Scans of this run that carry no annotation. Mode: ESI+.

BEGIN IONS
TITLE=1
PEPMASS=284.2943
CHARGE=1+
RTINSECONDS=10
267.204 100
266.150 52
249.241 36
239.144 12
248.275 5
227.206 2
150.196 2
247.253 2
225.065 2
257.084 2
256.269 2
243.194 1
224.161 1
250.227 1
END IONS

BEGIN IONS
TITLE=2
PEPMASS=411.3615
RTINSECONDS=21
393.268 100
275.197 17
394.270 12
121.071 9
341.178 8
285.241 7
327.337 7
313.219 7
271.200 7
163.126 6
351.290 6
299.195 6
383.333 5
289.295 5
287.127 5
231.056 4
343.230 4
255.224 4
355.214 4
219.188 4
191.162 4
175.144 4
END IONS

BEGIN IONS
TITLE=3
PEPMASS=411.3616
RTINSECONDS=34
393.269 100
275.218 20
327.222 11
394.205 11
313.181 10
299.145 9
121.044 9
351.167 9
177.049 8
383.338 8
341.111 8
289.252 8
257.243 7
271.119 7
285.124 6
269.203 6
365.192 5
163.104 5
191.042 5
175.125 4
287.291 4
369.262 4
END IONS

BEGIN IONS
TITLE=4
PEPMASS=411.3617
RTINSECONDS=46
393.241 100
275.252 19
394.187 14
313.187 11
271.129 11
327.184 10
299.123 9
383.301 8
191.038 8
121.068 8
163.119 7
351.139 7
375.292 7
269.168 6
341.157 6
353.229 6
295.220 5
369.081 5
287.191 5
309.260 5
285.224 5
239.109 5
END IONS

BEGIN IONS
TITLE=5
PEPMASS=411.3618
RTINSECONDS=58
393.287 100
394.332 19
275.239 18
327.210 17
271.221 11
285.293 10
383.352 9
299.276 9
313.302 9
163.128 8
341.260 8
353.286 8
191.101 8
375.277 7
135.103 6
351.188 6
287.117 6
269.278 6
229.094 5
257.198 5
161.080 5
289.265 5
END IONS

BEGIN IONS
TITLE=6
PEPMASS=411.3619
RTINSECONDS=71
393.309 100
275.229 20
327.274 18
394.200 13
313.223 9
121.061 7
269.192 7
341.329 6
351.254 6
289.294 6
109.104 6
163.149 6
271.206 6
285.075 5
281.258 5
355.277 5
309.228 5
287.275 5
191.146 4
299.337 4
367.145 4
295.170 4
END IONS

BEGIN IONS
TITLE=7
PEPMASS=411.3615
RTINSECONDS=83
393.246 100
275.182 23
394.238 17
327.241 12
271.194 10
365.236 9
177.137 8
383.269 8
351.129 8
313.156 8
121.025 7
341.282 7
355.238 7
375.272 7
295.305 7
269.057 6
289.306 6
299.181 6
163.100 6
257.191 6
285.154 6
97.103 5
END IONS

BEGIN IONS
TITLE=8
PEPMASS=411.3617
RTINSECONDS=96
393.288 100
275.215 15
121.025 12
394.289 12
313.313 10
289.259 10
327.226 9
177.161 8
271.181 7
299.262 7
369.081 7
309.248 7
191.040 6
355.357 6
351.164 6
285.218 6
135.087 6
367.044 6
341.224 5
163.046 5
375.204 5
295.169 5
END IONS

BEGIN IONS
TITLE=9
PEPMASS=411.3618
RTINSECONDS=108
393.285 100
275.244 20
411.365 19
327.296 14
271.075 14
394.254 13
287.095 10
191.150 9
351.145 9
313.189 9
341.299 8
121.058 8
355.295 6
299.136 6
353.180 6
163.028 6
367.066 6
295.167 6
383.157 6
269.078 5
257.188 5
289.168 5
END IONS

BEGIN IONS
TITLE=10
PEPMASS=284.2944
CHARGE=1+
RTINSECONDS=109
267.131 100
266.160 54
249.136 30
239.123 11
248.145 9
220.902 5
224.127 4
256.141 4
171.122 3
242.203 3
213.064 3
214.099 3
238.208 2
111.040 2
231.007 2
102.134 2
199.074 2
178.183 2
107.974 2
224.995 2
205.204 2
268.175 2
END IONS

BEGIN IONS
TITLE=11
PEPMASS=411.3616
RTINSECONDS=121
393.277 100
275.179 16
327.193 13
121.023 11
394.242 9
383.295 9
271.194 9
313.319 6
289.308 6
351.156 6
355.308 6
287.288 5
231.105 5
163.104 5
375.227 5
299.159 5
353.321 4
309.270 4
341.210 4
257.202 4
273.245 4
365.255 4
END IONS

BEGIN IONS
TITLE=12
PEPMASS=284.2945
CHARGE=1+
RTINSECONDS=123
267.185 100
266.201 64
249.174 27
239.125 11
248.290 10
253.142 6
240.927 5
256.259 5
238.219 4
242.200 3
227.145 3
243.181 3
225.205 2
221.144 2
176.047 2
212.105 2
195.241 2
224.113 1
226.023 1
193.102 1
205.172 1
229.245 1
END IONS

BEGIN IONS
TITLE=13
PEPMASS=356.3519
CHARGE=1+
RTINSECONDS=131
338.148 100
356.347 94
339.159 65
321.128 17
293.173 14
311.073 13
312.299 13
324.212 12
325.089 11
313.225 11
327.174 10
310.127 8
328.245 7
320.177 7
296.226 6
301.262 6
265.224 6
287.187 6
297.124 5
298.096 5
314.204 5
282.246 5
END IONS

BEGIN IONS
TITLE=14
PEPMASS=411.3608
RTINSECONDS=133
393.230 100
394.180 23
275.155 17
121.076 9
327.237 8
313.263 8
383.260 7
365.172 7
375.259 6
353.266 6
395.084 6
271.074 6
369.202 5
367.037 5
289.225 5
299.250 5
295.083 5
329.290 5
163.133 5
285.142 5
351.240 5
354.906 5
END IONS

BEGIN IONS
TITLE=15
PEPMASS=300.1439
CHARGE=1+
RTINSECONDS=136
282.071 100
283.091 40
272.070 15
255.087 11
254.132 11
268.063 9
264.064 8
256.059 7
241.095 6
265.114 5
258.074 5
171.066 4
243.114 3
269.251 3
242.066 3
237.085 3
236.026 3
197.070 3
225.075 2
238.136 2
198.099 2
229.073 2
END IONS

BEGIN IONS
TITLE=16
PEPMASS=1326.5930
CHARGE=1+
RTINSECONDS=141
517.269 100
689.395 97
603.252 86
775.333 79
431.130 66
1291.571 61
1033.439 51
861.372 48
1119.539 47
345.090 46
585.083 42
947.493 37
499.225 34
412.989 32
1205.568 32
327.069 31
793.485 29
671.445 25
670.795 20
621.408 19
1223.721 19
929.378 15
END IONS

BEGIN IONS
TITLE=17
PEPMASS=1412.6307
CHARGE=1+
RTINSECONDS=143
603.281 100
689.329 67
517.217 59
775.463 53
431.214 52
1377.679 44
947.540 41
1291.633 38
1033.521 37
861.465 37
345.124 36
1119.590 31
499.188 29
585.336 27
412.938 25
1205.689 23
757.350 23
671.365 22
327.208 20
621.280 18
860.766 18
1309.691 17
END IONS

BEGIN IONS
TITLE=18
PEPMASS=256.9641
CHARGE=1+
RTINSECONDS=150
239.112 100
229.121 25
211.132 23
159.173 19
239.980 18
182.189 16
123.146 15
238.113 12
197.081 12
216.198 11
128.978 11
181.032 11
196.108 11
212.081 10
173.030 8
191.112 8
215.000 7
170.175 7
221.125 6
210.006 5
142.058 5
149.019 4
END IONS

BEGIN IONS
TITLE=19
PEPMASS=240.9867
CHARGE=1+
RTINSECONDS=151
223.149 100
205.100 18
222.145 14
211.168 14
198.909 14
212.065 13
197.040 12
224.083 12
181.006 10
167.190 9
183.086 7
113.027 6
195.173 6
208.162 5
165.187 5
155.076 4
139.102 4
209.030 4
213.162 4
221.265 3
171.205 3
129.084 3
END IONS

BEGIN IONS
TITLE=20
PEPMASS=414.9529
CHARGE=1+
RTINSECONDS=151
256.932 100
397.137 26
355.076 20
352.119 19
341.215 13
267.080 12
209.025 11
255.089 11
283.081 8
383.217 7
327.126 6
211.045 5
384.871 5
207.058 5
373.033 5
193.071 4
223.171 4
122.992 4
387.209 4
371.166 4
379.080 4
357.082 4
END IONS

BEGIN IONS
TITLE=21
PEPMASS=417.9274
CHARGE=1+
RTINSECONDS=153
256.908 100
329.180 16
399.145 6
255.077 6
330.231 4
211.029 4
269.111 4
400.278 3
417.921 3
123.024 3
357.125 3
285.080 3
358.087 3
274.938 3
387.231 3
197.064 2
343.291 2
401.227 2
355.151 2
195.068 2
257.878 2
137.011 2
END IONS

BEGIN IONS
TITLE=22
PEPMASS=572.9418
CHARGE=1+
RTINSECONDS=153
414.953 100
513.072 38
555.341 13
512.210 10
530.956 9
541.289 8
499.202 7
542.382 6
256.938 6
487.092 6
510.234 6
543.376 6
554.358 5
529.344 5
515.225 5
441.219 4
485.307 4
488.131 4
415.924 4
443.320 3
383.258 3
367.188 3
END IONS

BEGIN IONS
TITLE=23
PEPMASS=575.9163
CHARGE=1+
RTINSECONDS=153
414.903 100
515.082 15
516.092 13
557.199 11
558.176 9
543.280 6
415.946 5
545.241 5
443.243 5
501.318 4
417.020 4
546.010 4
445.269 3
513.204 3
421.018 3
417.956 3
256.908 3
502.195 3
431.074 3
419.020 3
517.288 3
487.207 3
END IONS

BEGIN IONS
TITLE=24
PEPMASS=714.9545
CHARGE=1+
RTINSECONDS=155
414.953 100
256.964 39
572.942 18
398.976 5
556.965 5
274.975 3
488.921 2
432.963 2
530.930 2
470.912 1
END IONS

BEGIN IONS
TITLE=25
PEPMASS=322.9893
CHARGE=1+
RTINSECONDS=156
180.978 100
240.986 23
322.990 8
256.963 8
258.997 5
235.130 2
193.083 2
265.104 2
209.078 2
263.125 2
198.988 2
291.155 2
291.082 1
179.068 1
123.042 1
265.141 1
98.975 1
165.000 1
END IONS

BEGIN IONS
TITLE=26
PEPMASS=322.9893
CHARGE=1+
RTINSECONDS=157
180.971 100
263.084 82
291.161 62
305.132 58
234.997 58
209.104 36
265.165 35
193.162 31
249.162 27
191.005 23
223.019 20
281.026 14
306.254 11
279.197 9
293.208 9
304.280 8
219.079 8
257.005 8
262.219 7
175.143 7
277.213 7
237.039 6
END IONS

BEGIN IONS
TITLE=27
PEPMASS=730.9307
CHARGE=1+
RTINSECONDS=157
414.953 100
256.964 41
572.942 24
488.921 4
274.975 3
470.909 2
530.931 2
432.963 2
646.910 1
628.901 1
512.921 1
END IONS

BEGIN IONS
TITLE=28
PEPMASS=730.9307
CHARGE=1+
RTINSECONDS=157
572.965 100
671.116 15
573.935 8
670.394 4
689.127 3
649.088 3
713.351 2
648.073 2
645.181 2
700.495 2
701.297 1
712.363 1
END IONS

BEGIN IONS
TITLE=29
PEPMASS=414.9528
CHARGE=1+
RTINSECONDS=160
256.912 100
397.316 40
255.102 37
209.094 24
283.097 23
327.166 20
383.187 19
267.016 19
355.161 18
341.231 16
211.133 14
371.190 13
223.106 12
195.032 12
285.115 8
369.257 8
396.703 8
193.116 8
374.188 7
323.304 7
281.117 7
275.085 7
END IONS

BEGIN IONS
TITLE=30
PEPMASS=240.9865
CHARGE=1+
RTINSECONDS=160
223.173 100
181.109 29
209.156 26
208.137 26
224.280 11
219.763 8
199.118 8
169.140 8
180.187 7
193.064 6
214.899 5
111.061 5
143.080 4
107.118 4
167.086 3
121.060 3
127.984 2
211.027 2
END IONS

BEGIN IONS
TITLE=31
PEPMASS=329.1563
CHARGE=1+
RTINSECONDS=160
255.037 100
182.967 42
196.982 38
136.984 35
180.999 25
246.937 15
239.007 11
123.067 11
311.060 8
195.036 6
237.023 6
137.972 5
268.977 5
164.941 4
95.075 3
271.004 3
297.177 3
135.933 2
225.039 2
125.041 2
299.088 2
241.048 2
END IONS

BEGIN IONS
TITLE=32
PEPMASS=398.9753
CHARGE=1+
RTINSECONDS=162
256.851 100
381.132 23
267.097 20
339.040 15
251.035 14
325.192 12
255.105 12
193.033 11
311.108 10
380.433 6
195.055 6
367.116 5
307.083 5
355.119 5
209.063 4
211.015 4
237.078 4
366.251 4
207.094 3
341.088 3
181.084 3
303.090 3
END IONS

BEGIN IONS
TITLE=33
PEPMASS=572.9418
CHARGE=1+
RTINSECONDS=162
513.074 100
555.247 66
414.903 62
554.318 31
512.203 18
541.244 14
499.341 9
537.322 9
529.242 9
531.148 8
487.229 8
485.232 8
543.350 7
441.154 7
511.347 7
527.230 7
443.262 6
416.006 6
540.201 6
491.144 6
542.376 5
528.244 5
END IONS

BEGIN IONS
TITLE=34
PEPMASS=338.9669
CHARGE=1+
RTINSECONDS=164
251.093 100
256.985 99
321.204 80
209.062 72
279.158 62
181.084 61
307.251 43
281.119 39
239.123 35
193.104 26
265.153 24
237.110 21
223.155 18
221.096 18
320.289 18
219.064 17
293.234 17
207.117 15
309.111 14
136.875 13
322.107 13
258.040 12
END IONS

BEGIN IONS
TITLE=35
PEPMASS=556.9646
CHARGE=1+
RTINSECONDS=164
414.919 100
497.140 71
539.289 53
538.261 30
496.204 15
527.268 14
399.081 14
525.205 12
521.251 11
513.206 10
526.404 10
499.240 9
483.261 8
515.112 8
425.248 7
469.261 7
524.338 6
415.903 6
498.199 6
414.288 6
540.408 5
367.077 5
END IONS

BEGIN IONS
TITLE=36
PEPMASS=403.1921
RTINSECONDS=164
260.957 100
255.120 72
197.078 68
329.157 61
123.041 42
137.057 39
211.094 35
271.114 32
183.062 22
195.099 19
181.083 18
256.964 12
151.073 9
179.068 8
278.968 7
269.135 6
179.104 6
385.164 5
138.065 5
237.109 4
371.173 4
257.967 4
END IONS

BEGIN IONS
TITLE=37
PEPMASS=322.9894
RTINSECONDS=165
180.978 100
322.990 17
240.987 15
256.964 8
193.083 5
265.104 3
291.156 3
258.997 3
209.078 3
263.126 3
179.068 3
191.068 2
291.082 2
235.129 2
265.140 2
305.135 2
235.094 2
123.041 1
249.107 1
165.000 1
198.988 1
305.174 1
END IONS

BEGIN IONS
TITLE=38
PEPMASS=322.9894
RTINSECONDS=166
305.070 100
263.112 56
291.052 48
180.959 31
265.144 28
193.067 28
235.064 17
304.095 15
248.959 15
277.165 13
223.102 13
221.063 12
287.143 11
208.967 11
292.990 10
190.991 9
281.060 8
245.111 8
247.090 8
289.941 8
306.120 7
179.038 7
END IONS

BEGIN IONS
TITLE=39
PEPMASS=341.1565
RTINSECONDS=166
341.158 100
209.078 23
193.083 18
267.120 12
183.063 11
123.042 8
181.083 7
137.057 7
298.977 7
197.078 7
258.968 5
249.109 4
280.967 4
198.976 4
253.104 3
211.094 2
309.130 2
256.964 2
207.099 2
209.115 2
180.978 2
235.094 2
END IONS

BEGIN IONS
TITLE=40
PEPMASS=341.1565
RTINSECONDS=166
192.989 100
208.980 91
267.051 78
323.099 60
136.965 36
281.007 35
253.021 34
182.961 30
309.134 27
196.968 26
181.034 25
249.012 25
223.033 17
282.902 17
211.058 16
123.045 15
235.013 9
311.143 8
255.146 8
207.075 7
305.203 7
265.067 6
END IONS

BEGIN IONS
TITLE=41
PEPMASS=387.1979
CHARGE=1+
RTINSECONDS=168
387.202 100
255.120 57
183.063 28
195.099 17
181.083 14
123.041 10
197.078 9
369.164 7
138.065 5
313.162 4
359.152 4
214.954 4
137.057 4
330.932 3
242.984 3
244.979 3
179.104 3
256.964 3
195.029 2
341.140 2
312.922 2
228.970 2
END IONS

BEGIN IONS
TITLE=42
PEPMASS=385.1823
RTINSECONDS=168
240.987 100
242.984 86
255.120 69
123.041 49
311.146 40
197.078 32
137.057 31
181.083 30
237.110 29
253.104 26
258.997 23
183.063 23
260.994 22
179.068 19
241.988 18
256.964 14
211.094 13
195.099 12
193.083 11
367.147 11
313.106 11
223.094 10
END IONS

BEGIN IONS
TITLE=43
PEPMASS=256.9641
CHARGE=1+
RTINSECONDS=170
239.077 100
197.107 71
199.203 37
151.051 34
200.987 30
182.979 27
181.147 22
227.114 22
214.936 20
196.095 18
113.094 16
240.184 15
225.095 15
193.010 14
144.093 13
139.059 13
226.251 12
187.100 11
211.144 10
125.082 8
END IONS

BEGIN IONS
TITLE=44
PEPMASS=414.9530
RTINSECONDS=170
397.152 100
256.864 98
255.042 33
267.029 31
209.051 29
282.989 29
341.198 28
355.062 28
327.091 21
371.140 21
211.080 20
396.189 18
193.062 15
197.045 12
223.067 12
323.086 11
195.023 11
357.070 11
206.994 11
386.964 10
383.157 10
353.186 9
END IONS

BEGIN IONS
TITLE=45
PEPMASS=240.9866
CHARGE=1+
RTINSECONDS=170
223.047 100
181.096 21
209.071 18
224.073 14
205.132 11
182.976 10
149.033 9
197.137 7
212.993 6
185.087 5
169.085 4
208.017 4
198.059 4
219.893 4
199.832 3
171.089 3
198.903 3
222.189 3
163.170 2
207.266 2
195.111 2
182.020 2
END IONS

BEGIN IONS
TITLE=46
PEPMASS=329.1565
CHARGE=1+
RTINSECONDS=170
255.080 100
183.000 37
137.003 35
197.010 30
181.020 24
311.119 21
123.020 10
239.038 9
269.119 8
237.158 6
137.997 5
165.021 5
297.066 4
95.056 4
195.137 3
312.214 3
271.045 3
241.143 3
259.171 3
287.222 2
272.949 2
125.038 2
END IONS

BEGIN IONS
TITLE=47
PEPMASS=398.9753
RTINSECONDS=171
256.974 100
381.160 58
255.057 34
267.156 26
193.027 24
325.234 20
251.092 20
339.170 19
311.196 18
195.119 14
357.198 14
358.172 11
355.189 11
367.206 10
207.106 9
380.183 9
181.079 7
371.146 7
330.136 7
303.128 7
209.107 7
363.279 7
END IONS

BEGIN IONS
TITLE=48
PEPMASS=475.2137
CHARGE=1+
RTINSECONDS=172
457.164 100
415.069 77
443.138 38
387.123 28
401.160 19
439.205 16
445.218 15
433.119 13
431.305 13
345.161 12
458.123 12
417.073 11
271.044 11
434.158 10
399.108 10
255.056 9
397.117 9
269.067 9
375.099 9
416.121 8
196.989 7
253.061 7
END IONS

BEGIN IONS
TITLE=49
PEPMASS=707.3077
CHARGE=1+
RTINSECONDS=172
707.308 100
675.282 26
676.287 4
401.177 1
END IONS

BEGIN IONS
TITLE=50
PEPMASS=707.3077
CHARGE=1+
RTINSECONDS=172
675.374 100
689.430 62
647.311 61
676.411 53
688.584 21
677.410 20
690.418 10
646.448 9
663.385 8
698.209 8
649.375 8
671.480 8
633.395 6
645.432 6
648.354 6
639.357 6
619.461 5
662.563 5
END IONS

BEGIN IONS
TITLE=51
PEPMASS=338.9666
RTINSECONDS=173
256.964 100
180.978 27
338.967 8
274.975 7
251.125 2
209.078 2
193.083 1
307.151 1
END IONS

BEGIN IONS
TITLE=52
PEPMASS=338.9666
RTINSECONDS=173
321.132 100
279.047 35
251.075 32
209.088 28
307.127 28
320.114 23
257.030 21
281.064 20
265.066 17
207.066 15
181.054 14
293.162 14
223.093 13
193.079 12
253.191 11
322.103 10
221.135 10
237.067 8
303.176 7
191.120 7
137.036 7
297.034 7
END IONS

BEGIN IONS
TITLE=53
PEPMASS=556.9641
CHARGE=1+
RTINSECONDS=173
256.964 100
414.953 38
497.115 11
274.975 7
398.975 6
515.126 6
371.047 4
488.066 2
539.128 2
472.944 2
479.105 2
389.059 1
473.043 1
END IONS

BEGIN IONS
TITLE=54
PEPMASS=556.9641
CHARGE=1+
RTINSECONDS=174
539.312 100
497.189 56
414.978 44
538.308 28
496.310 16
499.238 12
521.407 12
525.259 11
527.257 11
488.144 10
513.275 10
515.271 9
469.196 7
526.480 7
483.349 7
425.313 7
547.595 7
443.308 6
524.356 6
520.303 6
427.333 6
369.289 5
END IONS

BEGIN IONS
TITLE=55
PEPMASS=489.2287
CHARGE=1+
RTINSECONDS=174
471.254 100
457.266 40
429.156 36
401.191 23
453.260 18
415.125 17
470.373 14
459.360 11
472.240 11
357.207 11
283.084 11
403.219 8
431.163 8
267.190 7
387.214 7
443.399 7
329.243 7
255.174 6
445.229 6
447.141 6
341.220 6
285.153 6
END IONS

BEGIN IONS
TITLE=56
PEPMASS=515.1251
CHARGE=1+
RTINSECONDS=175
445.044 100
515.121 74
390.964 54
497.206 34
447.086 27
455.132 13
496.272 8
479.325 8
471.030 7
446.121 6
441.180 6
427.204 5
483.248 5
485.129 4
457.164 4
383.182 4
378.077 3
385.139 3
309.160 3
367.151 3
323.144 2
498.284 2
END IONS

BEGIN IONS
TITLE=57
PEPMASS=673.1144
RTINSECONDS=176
655.348 100
613.196 97
515.169 57
603.044 44
545.105 34
654.358 14
645.405 13
508.389 13
612.503 13
556.340 10
627.427 9
544.207 9
641.396 8
643.009 7
605.145 6
615.328 6
629.387 6
560.271 6
543.221 6
628.391 6
604.062 5
601.419 5
END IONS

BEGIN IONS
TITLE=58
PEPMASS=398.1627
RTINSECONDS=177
256.964 100
357.136 71
375.147 47
289.074 21
307.085 14
393.157 10
274.975 7
245.084 5
329.142 4
240.987 3
263.095 3
325.096 3
271.064 2
339.125 2
233.011 2
347.150 1
330.179 1
END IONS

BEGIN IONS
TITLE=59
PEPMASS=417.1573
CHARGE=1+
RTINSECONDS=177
399.167 100
357.126 96
349.117 76
331.109 31
375.095 23
361.098 20
373.163 15
293.033 12
348.430 9
398.253 9
339.088 8
358.137 8
329.194 7
355.170 7
381.206 5
347.118 4
359.116 3
371.188 3
317.216 3
376.069 3
211.063 2
313.154 2
END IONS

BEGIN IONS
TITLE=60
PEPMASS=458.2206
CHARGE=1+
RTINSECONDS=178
399.147 100
417.157 63
381.136 36
355.158 25
256.964 19
273.079 19
398.078 14
291.090 12
435.169 11
371.152 10
327.163 9
373.169 9
247.027 7
363.125 6
337.146 5
345.174 4
245.084 4
265.036 4
440.245 4
252.129 3
389.160 3
357.135 3
END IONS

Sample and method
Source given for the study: soil microbial community
Acquired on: LTQ Orbitrap Velos Pro
Time: 30 min after wet-up
Material: arid grassland soil
Treatment: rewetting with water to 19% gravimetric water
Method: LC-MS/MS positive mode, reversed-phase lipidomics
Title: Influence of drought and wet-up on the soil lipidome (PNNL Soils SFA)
